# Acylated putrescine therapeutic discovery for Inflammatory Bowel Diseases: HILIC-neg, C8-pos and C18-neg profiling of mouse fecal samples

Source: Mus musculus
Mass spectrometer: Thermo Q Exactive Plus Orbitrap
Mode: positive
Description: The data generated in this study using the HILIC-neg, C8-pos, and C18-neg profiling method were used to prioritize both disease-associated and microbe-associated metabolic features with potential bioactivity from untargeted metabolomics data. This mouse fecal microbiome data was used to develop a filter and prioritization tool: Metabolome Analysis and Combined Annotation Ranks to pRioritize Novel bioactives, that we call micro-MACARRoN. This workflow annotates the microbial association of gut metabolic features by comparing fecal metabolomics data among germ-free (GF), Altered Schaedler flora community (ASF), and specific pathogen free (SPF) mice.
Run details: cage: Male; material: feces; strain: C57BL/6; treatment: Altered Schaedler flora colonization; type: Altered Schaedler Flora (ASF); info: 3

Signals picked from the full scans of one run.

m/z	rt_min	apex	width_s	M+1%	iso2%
687.627	10.83	3.6e6	5	48	11
841.610	11.00	1.7e6	6	60	21
833.584	11.01	1.6e6	5	62	26
812.656	11.01	4.2e7	4	59	19
817.611	11.01	1.8e7	5	59	19
795.629	11.01	8.0e6	4	60	20
826.671	11.01	6.7e6	5	60	19
815.665	11.03	1.5e6	4	-	-
689.643	11.14	1.5e6	4	46	13
715.658	11.19	1.7e6	4	49	13
894.755	11.26	8.0e6	3	61	20
899.711	11.26	5.0e6	3	63	21
706.650	11.37	1.8e6	3	53	-
870.755	11.39	4.7e6	4	62	19
875.711	11.40	3.2e6	4	59	19
766.650	11.41	2.8e6	4	62	18
771.606	11.41	2.0e6	3	54	16
910.786	11.47	4.0e6	3	65	22
896.771	11.48	4.6e7	3	63	20
901.726	11.48	1.9e7	4	64	21
917.699	11.48	2.9e6	4	57	23
682.650	11.54	3.7e6	4	48	13
687.605	11.54	2.4e6	3	50	13
886.786	11.60	3.1e6	3	62	22
893.699	11.60	1.9e6	4	53	18
872.771	11.61	3.2e7	3	62	19
877.726	11.61	1.3e7	4	60	20
880.717	11.62	6.7e6	4	64	24
885.673	11.62	2.3e6	4	69	25
708.665	11.62	2.3e6	4	55	14
847.657	11.65	1.8e6	4	60	21
898.787	11.69	3.3e7	4	62	21
903.742	11.69	1.3e7	4	62	20
912.802	11.69	3.1e6	4	63	20
919.716	11.69	1.9e6	4	57	-
848.771	11.74	6.2e6	4	62	18
853.726	11.75	3.2e6	4	60	18
671.574	11.79	5.3e6	3	49	13
666.619	11.80	7.1e6	4	51	13
369.352	11.80	4.3e6	4	29	5
874.787	11.83	1.7e7	3	62	20
879.742	11.83	8.2e6	4	60	19
888.802	11.83	1.7e6	3	69	21
697.590	11.88	4.2e6	4	52	14
395.367	11.88	2.2e6	4	31	-
692.635	11.89	6.2e6	4	53	-
824.771	11.89	2.4e6	5	57	19
900.802	11.92	1.7e7	4	62	21
905.757	11.92	7.9e6	4	60	20
914.817	11.92	1.7e6	4	61	19
706.650	11.93	4.7e6	4	54	14
409.383	11.94	4.5e6	4	32	5
711.605	11.94	3.1e6	4	50	14
850.786	11.97	2.4e6	4	-	-
680.634	11.99	8.6e6	4	48	12
685.590	11.99	5.3e6	4	50	14
383.367	11.99	5.2e6	4	31	4
694.650	11.99	1.5e6	4	52	14
851.789	11.99	1.5e6	4	-	-
876.802	12.06	5.6e6	4	61	19
881.758	12.06	3.0e6	4	62	21
369.352	12.09	3.1e6	4	30	4
668.635	12.09	2.2e6	4	41	12
673.590	12.09	1.7e6	4	46	12
720.666	12.14	3.1e6	4	57	15
423.399	12.14	3.0e6	4	36	6
725.621	12.14	2.5e6	4	54	16
226.180	12.15	2.2e6	420	-	-
397.383	12.15	1.1e7	5	31	-
902.818	12.15	5.6e6	4	67	21
700.609	12.15	5.0e6	6	27	4
708.665	12.15	3.0e6	6	-	-
907.773	12.15	2.3e6	5	61	23
694.650	12.17	1.8e7	5	52	14
699.605	12.17	9.1e6	5	-	-
709.669	12.18	1.7e6	6	-	-
682.650	12.19	1.5e6	5	-	-
383.368	12.28	1.6e6	5	30	5
696.666	12.38	3.2e6	4	49	-
701.621	12.38	3.1e6	5	52	14
423.399	12.46	1.5e6	9	36	-
397.383	12.49	3.5e6	5	34	6
236.072	13.48	1.3e7	290	10	5
288.290	13.48	3.8e6	337	-	-
360.324	13.48	3.2e6	122	-	-
282.905	13.48	1.5e6	113	-	-
242.211	13.58	5.8e6	204	-	-
369.384	13.58	1.8e6	303	28	-
256.263	14.11	2.8e6	470	19	-
